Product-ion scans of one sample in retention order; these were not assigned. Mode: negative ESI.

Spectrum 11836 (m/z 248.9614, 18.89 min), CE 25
112.9849=999

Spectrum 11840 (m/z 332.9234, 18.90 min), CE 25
265.1482=202
180.9733=75
112.9850=999
106.0762=39

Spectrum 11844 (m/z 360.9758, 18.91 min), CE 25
345.8521=139
293.1785=706
236.1057=828
221.1558=380
157.0116=999
112.9845=184
89.0238=283
83.0106=104

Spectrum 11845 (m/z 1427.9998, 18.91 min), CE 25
684.2770=349
284.9395=274
281.2495=999
155.8481=292
149.0807=250
78.9582=256

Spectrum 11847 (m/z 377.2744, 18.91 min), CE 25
274.7490=260
207.8453=217
157.0099=300
154.0602=240
130.0741=220
113.0034=208
112.9853=222
104.9534=999

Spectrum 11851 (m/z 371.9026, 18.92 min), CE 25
235.9268=999
217.4778=341
217.4539=278
127.4564=205
124.9809=241
104.3831=262
85.2781=227

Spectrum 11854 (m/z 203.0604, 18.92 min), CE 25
203.0607=264
201.0443=43
161.8936=59
161.0130=999
160.8926=286
159.8932=47
158.8928=66
156.9989=100
118.9657=116
116.9385=46
116.9284=38
115.9197=53
115.0052=40
114.9381=270
99.9251=46
86.9137=43

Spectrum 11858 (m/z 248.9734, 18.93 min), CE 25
248.9741=599
180.9733=24
112.9850=999

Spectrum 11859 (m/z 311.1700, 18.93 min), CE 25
311.1699=999
242.9442=27
215.2115=11
215.1920=11
174.9561=526
146.9724=12
146.9609=65
92.9274=11

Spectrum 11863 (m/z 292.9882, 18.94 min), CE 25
248.9416=59
236.1060=999
221.1550=574
220.1467=114
214.1013=163
177.2221=58
157.0115=476
132.9035=49
112.9860=64
90.0775=48
89.0236=523

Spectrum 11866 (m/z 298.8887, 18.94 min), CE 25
271.0093=105
257.9009=67
252.9970=142
252.1196=70
162.9122=127
162.0263=74
104.9530=299
102.9563=159
94.9244=999

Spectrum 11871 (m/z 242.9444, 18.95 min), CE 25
174.9560=999
146.9608=279

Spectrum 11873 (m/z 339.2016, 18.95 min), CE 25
339.2013=999
293.9303=11
271.2289=14
216.1884=17
203.9381=16
126.9045=14
112.9850=17

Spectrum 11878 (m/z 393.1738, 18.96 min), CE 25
381.3244=72
325.1852=999
267.7211=78
243.9032=69
189.0083=207
144.9043=99
104.9529=141

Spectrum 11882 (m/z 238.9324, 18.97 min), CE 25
171.1032=30
171.0664=20
170.9453=21
112.9849=96
102.9561=999

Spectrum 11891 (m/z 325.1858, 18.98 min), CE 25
325.1857=999
265.1485=13
189.0081=31
144.9035=12
129.9751=8
122.1227=7
121.9438=16
119.9463=8
116.1148=8
116.1052=6
112.9851=11
104.9599=7
104.9534=36
94.8558=9
91.8581=6

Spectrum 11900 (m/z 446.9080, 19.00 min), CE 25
311.1709=264
242.9440=526
218.0544=143
174.9561=999

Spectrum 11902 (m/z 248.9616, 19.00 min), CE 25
180.9727=21
112.9849=999

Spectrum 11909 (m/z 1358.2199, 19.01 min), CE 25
1120.3553=904
1092.5317=989
589.2533=866
457.6833=905
223.1974=999

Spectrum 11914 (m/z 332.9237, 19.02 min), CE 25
301.9411=39
265.1481=224
215.1774=70
196.8861=38
180.9733=52
140.0125=27
138.8989=31
112.9850=999
102.8794=32

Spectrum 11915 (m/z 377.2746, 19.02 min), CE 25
240.9297=231
216.2433=114
192.0489=103
172.9411=122
112.9851=313
104.9532=999

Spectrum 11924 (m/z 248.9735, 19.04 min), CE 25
248.9740=724
180.9731=22
112.9849=999

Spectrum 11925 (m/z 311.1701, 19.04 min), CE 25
311.1697=999
242.9443=12
215.1997=17
174.9559=465
146.9610=44
92.9272=18

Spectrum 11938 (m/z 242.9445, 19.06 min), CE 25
174.9560=999
146.9608=262
122.8933=32

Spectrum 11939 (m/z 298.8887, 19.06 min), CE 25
271.0114=50
252.9982=72
214.1063=129
196.9919=54
165.9151=45
154.8360=43
104.9531=247
102.9561=268
94.9242=999

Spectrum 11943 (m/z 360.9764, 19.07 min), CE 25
293.1775=624
268.7499=102
236.1058=962
221.1551=511
220.0127=89
213.7719=298
164.9275=102
157.0117=999
156.8955=85
149.1706=81
121.1259=84
112.9851=147
89.0238=288

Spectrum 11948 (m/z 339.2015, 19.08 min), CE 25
339.2013=999
271.2284=16
216.2133=12
216.1921=12
203.9370=26
159.9471=9
126.9045=13
119.9463=19
114.9379=10
112.9846=12

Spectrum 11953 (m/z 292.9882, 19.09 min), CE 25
236.1059=999
236.0801=68
221.1550=922
220.1468=197
207.8587=62
194.8912=72
157.0116=599
156.8953=127
112.9858=69
96.9207=60
89.0236=579

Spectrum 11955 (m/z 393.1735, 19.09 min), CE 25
340.8752=83
325.1854=999
217.8666=117
213.1011=78
189.0080=182
188.8941=127
170.1135=80
144.9032=107
104.9532=175

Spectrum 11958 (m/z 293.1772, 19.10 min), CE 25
293.1791=679
241.8026=50
236.1062=999
224.9906=53
221.1550=689
220.1474=185
157.0116=658
156.8951=75
149.1703=48
92.9274=66
92.8850=52
89.0236=576

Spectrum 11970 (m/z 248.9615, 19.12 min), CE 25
180.9733=20
112.9849=999

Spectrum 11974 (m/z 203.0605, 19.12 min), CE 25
203.0599=262
161.8937=87
161.0130=999
160.8923=327
156.9989=81
118.9657=84
116.9393=63
115.9197=45
114.9379=219

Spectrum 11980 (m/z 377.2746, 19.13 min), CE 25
255.2989=94
240.9302=159
139.9087=94
112.9850=347
104.9532=999
99.9773=77
85.0840=79

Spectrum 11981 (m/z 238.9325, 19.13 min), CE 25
170.9447=23
112.9849=95
102.9561=999

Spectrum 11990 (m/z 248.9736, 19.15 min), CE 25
248.9741=538
180.9727=20
112.9849=999

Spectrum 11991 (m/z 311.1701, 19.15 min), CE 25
311.1697=999
242.9427=9
215.2145=11
174.9559=410
146.9613=37
92.9270=16

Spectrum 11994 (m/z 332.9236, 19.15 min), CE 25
294.7421=31
265.1485=244
196.8875=34
180.9730=68
112.9849=999
94.9246=58

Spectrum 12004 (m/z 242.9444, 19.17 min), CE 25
214.0545=34
174.9559=999
146.9607=246
122.8934=30

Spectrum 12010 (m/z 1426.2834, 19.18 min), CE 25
1045.9558=999
593.3318=786
253.2191=882
108.9405=709
98.9150=623

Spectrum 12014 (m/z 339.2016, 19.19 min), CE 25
339.2011=999
271.2276=14
216.2092=15
203.9371=16
193.8414=9
159.9467=10
150.1271=9
145.1073=8
126.9046=10
119.9464=18
112.9849=17
102.9559=14
92.9273=13

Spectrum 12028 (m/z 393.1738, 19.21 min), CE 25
325.2224=109
325.1855=999
301.9533=105
274.9183=91
259.1054=100
189.0087=213
129.9759=77
121.9434=97
104.9532=232
97.0637=79
76.0464=67

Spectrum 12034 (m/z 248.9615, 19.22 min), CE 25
180.9725=23
112.9849=999

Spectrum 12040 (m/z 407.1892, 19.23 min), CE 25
339.2016=999
309.6933=89
215.9874=159
196.8712=83
103.0644=91
102.9561=209
92.9273=168

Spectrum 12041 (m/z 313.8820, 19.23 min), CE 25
254.0487=72
229.2305=62
201.9953=93
161.0451=67
119.9464=999
97.8697=66
92.9273=94

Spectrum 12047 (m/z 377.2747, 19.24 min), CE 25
348.0651=104
330.0677=101
242.1402=90
217.9657=87
211.8544=92
197.2169=85
172.9425=158
112.9849=213
104.9532=999

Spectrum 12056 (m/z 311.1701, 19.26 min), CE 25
311.1697=999
242.9440=7
174.9559=334
146.9608=25
92.9270=24

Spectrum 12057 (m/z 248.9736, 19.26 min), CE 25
248.9740=680
180.9727=24
112.9849=999

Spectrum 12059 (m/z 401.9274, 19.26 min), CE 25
253.0572=76
216.1313=75
197.9647=79
129.9754=999
112.9850=130

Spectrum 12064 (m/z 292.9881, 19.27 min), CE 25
262.8529=50
236.1061=999
224.9905=49
221.1553=597
220.1479=148
157.0116=549
156.8955=100
112.9847=67
97.0650=53
96.9214=51
92.9275=65
89.0235=494

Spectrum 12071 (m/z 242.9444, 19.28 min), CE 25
214.0424=23
174.9559=999
146.9608=262
122.8937=37
92.9273=20

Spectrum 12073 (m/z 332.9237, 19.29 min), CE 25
301.0107=30
280.8040=35
265.1492=231
196.8870=38
180.9732=74
129.1652=36
112.9849=999
94.9245=33

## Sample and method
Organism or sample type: Homo sapiens
MS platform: ABI Sciex 6600 TripleTOF
Genotype: wild type
Material: Cultured cells
Strain: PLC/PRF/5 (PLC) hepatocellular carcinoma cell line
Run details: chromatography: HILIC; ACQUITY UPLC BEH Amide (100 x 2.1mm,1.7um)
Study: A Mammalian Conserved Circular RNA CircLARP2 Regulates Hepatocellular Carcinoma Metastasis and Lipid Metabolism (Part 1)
